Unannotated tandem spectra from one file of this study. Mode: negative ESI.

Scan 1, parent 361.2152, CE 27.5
301.1662 : 92, 285.1350 : 23, 217.0721 : 42, 206.2250 : 2, 183.0776 : 2
139.8244 : 3, 59.0139 : 100

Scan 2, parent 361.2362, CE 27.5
361.2368 : 18, 280.2355 : 1, 279.2331 : 100, 59.0138 : 20

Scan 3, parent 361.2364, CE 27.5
361.2367 : 18, 279.2330 : 100, 59.0138 : 21

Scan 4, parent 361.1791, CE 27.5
325.2013 : 20, 307.1919 : 16, 229.1446 : 19, 227.1290 : 100, 215.1285 : 9
209.1190 : 5, 199.1340 : 32, 197.1186 : 8, 153.1287 : 5, 58.0061 : 5

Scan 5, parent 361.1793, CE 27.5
325.2025 : 21, 307.1917 : 16, 229.1447 : 17, 227.1292 : 100, 215.1287 : 8
209.1187 : 5, 199.1342 : 36, 197.1181 : 7, 165.1284 : 4, 58.0060 : 6

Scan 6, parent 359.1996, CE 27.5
237.0401 : 21, 82.9307 : 19, 60.9923 : 17, 59.0139 : 100

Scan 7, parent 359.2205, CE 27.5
359.2210 : 17, 277.2174 : 100, 59.0138 : 24

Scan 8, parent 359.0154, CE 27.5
359.0159 : 3, 299.0112 : 2, 274.8881 : 3, 217.0033 : 71, 201.0255 : 20
174.9926 : 25, 157.0354 : 3, 156.9996 : 5, 114.9885 : 6, 59.0138 : 100

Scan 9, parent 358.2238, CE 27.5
61.9883 : 100

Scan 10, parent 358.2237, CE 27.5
61.9883 : 100

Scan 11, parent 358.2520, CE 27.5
323.2534 : 92, 171.1382 : 91, 151.9203 : 100, 92.1064 : 99, 88.9848 : 83
64.9583 : 68

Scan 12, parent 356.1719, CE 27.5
61.9884 : 100

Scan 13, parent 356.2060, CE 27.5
356.2067 : 7, 272.2309 : 1, 84.0092 : 6, 61.9884 : 100, 59.0139 : 4

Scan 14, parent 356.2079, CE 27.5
61.9883 : 100

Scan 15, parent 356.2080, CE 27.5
61.9883 : 100

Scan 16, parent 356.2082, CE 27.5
61.9884 : 100

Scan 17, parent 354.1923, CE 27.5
61.9883 : 100

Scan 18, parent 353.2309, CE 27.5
353.2315 : 13, 337.2009 : 2, 293.2103 : 4, 291.1941 : 5, 272.2319 : 1
271.2281 : 100, 269.2115 : 1, 253.2178 : 2, 225.2222 : 6, 59.0138 : 14

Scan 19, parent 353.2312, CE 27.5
353.2331 : 5, 271.2281 : 100, 225.2227 : 77, 223.2072 : 5

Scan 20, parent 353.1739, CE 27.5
137.0244 : 18, 59.0139 : 100, 55.9467 : 10

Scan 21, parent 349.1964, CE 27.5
311.2228 : 100, 293.2128 : 66, 163.1128 : 4, 158.1711 : 2, 62.9081 : 2

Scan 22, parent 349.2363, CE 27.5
349.2371 : 21, 267.2333 : 100, 59.0139 : 19

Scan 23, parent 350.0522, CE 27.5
151.0039 : 2, 135.0454 : 3, 61.9883 : 100

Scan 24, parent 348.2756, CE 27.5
59.0138 : 100

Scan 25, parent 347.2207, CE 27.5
347.2196 : 19, 309.3714 : 2, 308.0493 : 2, 265.2172 : 100, 157.1941 : 2
61.9884 : 2, 59.0139 : 20

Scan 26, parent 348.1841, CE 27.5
312.2271 : 61, 310.2113 : 100, 262.2961 : 10, 198.1216 : 25, 59.0140 : 62

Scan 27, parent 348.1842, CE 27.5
310.2108 : 100, 212.1375 : 8, 198.1217 : 43, 197.1181 : 16, 92.1073 : 9
63.0165 : 5, 59.0139 : 9

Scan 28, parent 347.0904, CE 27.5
275.4226 : 79, 247.2082 : 100, 239.3519 : 78, 204.4407 : 81, 190.1383 : 82
59.0137 : 99

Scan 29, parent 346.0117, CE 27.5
204.0269 : 3, 204.0002 : 36, 203.0230 : 10, 202.0271 : 9, 201.0262 : 3
61.9883 : 100, 60.0172 : 3, 59.0138 : 30

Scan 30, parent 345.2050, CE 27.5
345.2045 : 15, 339.3550 : 1, 313.2404 : 1, 263.2021 : 100, 235.2805 : 1
131.0550 : 1, 92.1015 : 1, 59.0138 : 28

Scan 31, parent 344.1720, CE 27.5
326.2215 : 23, 301.1661 : 100, 217.0721 : 33, 93.9099 : 20

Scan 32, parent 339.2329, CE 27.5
339.2334 : 30, 163.1129 : 100

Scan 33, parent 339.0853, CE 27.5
195.8087 : 7, 182.7930 : 7, 177.0192 : 100, 166.0274 : 29, 149.0247 : 10
126.8352 : 7, 119.0508 : 9, 72.0912 : 6, 68.9960 : 10, 59.0137 : 51

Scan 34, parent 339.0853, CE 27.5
302.3753 : 4, 290.2440 : 4, 181.0508 : 8, 177.0194 : 100, 166.0270 : 14
149.0247 : 5, 112.9859 : 21, 78.9587 : 5, 68.9958 : 20, 59.0138 : 27

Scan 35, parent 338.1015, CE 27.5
241.1528 : 56, 177.0195 : 100, 61.9882 : 78, 59.0139 : 85

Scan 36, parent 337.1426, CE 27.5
333.2046 : 64, 202.1922 : 56, 136.0780 : 100, 61.9886 : 78, 59.0139 : 98
52.9649 : 45, 50.0732 : 46

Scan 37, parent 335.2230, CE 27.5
335.2231 : 100, 71.9655 : 1

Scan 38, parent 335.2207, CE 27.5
335.2213 : 19, 254.2196 : 1, 253.2174 : 100, 59.0138 : 20

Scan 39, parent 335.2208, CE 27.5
335.2211 : 83, 299.2570 : 5, 253.2173 : 100, 143.0058 : 4, 135.8997 : 4
99.0062 : 6, 62.9619 : 3, 59.0139 : 79

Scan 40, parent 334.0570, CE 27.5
61.9883 : 100

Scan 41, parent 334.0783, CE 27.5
61.9883 : 100

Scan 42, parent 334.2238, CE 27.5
61.9884 : 100

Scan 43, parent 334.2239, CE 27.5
61.9883 : 100

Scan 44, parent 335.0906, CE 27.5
269.2856 : 29, 242.2690 : 27, 61.9884 : 38, 59.0139 : 100

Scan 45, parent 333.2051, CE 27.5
333.2053 : 14, 251.2019 : 100, 59.0139 : 20

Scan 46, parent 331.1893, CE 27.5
331.1895 : 18, 249.1862 : 100, 231.1748 : 2, 59.0139 : 33

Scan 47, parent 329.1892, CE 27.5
205.0275 : 10, 121.0294 : 9, 104.9859 : 7, 97.0181 : 8, 60.0878 : 7
59.0138 : 100

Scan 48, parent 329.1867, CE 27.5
329.1869 : 100, 271.2280 : 73, 253.2174 : 1, 225.2228 : 4, 221.1543 : 3
220.1471 : 2, 198.0805 : 1, 110.9251 : 1, 92.1076 : 1, 59.0139 : 7

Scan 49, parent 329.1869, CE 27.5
329.1867 : 43, 281.2261 : 2, 271.2279 : 100, 225.2226 : 79, 110.9696 : 2
110.9404 : 2, 59.0140 : 5

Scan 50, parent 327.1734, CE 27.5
296.0196 : 48, 128.1034 : 41, 127.8982 : 48, 65.9646 : 38, 59.0139 : 100

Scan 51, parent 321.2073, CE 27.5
321.2076 : 52, 59.0138 : 100

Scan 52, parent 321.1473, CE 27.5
257.7013 : 7, 96.3731 : 5, 93.3961 : 5, 92.1073 : 6, 87.7918 : 5
59.0138 : 100, 52.0885 : 6, 50.7699 : 5

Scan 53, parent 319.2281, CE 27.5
319.2281 : 100, 212.2141 : 1

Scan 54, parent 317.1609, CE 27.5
183.1027 : 7, 59.0139 : 100

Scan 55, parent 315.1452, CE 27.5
59.0138 : 100

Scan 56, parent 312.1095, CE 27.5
61.9883 : 100

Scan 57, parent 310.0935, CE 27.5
61.9883 : 100

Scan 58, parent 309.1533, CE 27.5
309.1515 : 5, 265.2171 : 18, 180.0428 : 100, 179.0172 : 9, 148.0530 : 50

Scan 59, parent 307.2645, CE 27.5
307.2646 : 100, 235.8063 : 1, 220.3130 : 1, 137.3935 : 1, 133.5946 : 2
117.5515 : 1, 92.6557 : 1, 75.5101 : 1, 70.2100 : 1, 64.3448 : 2

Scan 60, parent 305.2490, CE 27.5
305.2489 : 100, 71.0137 : 1, 59.0138 : 8

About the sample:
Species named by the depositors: Cycas revoluta
Instrument: Q Exactive
Project: Reference metabolome of Cycas revoluta, several tissues, redundant spectra removed
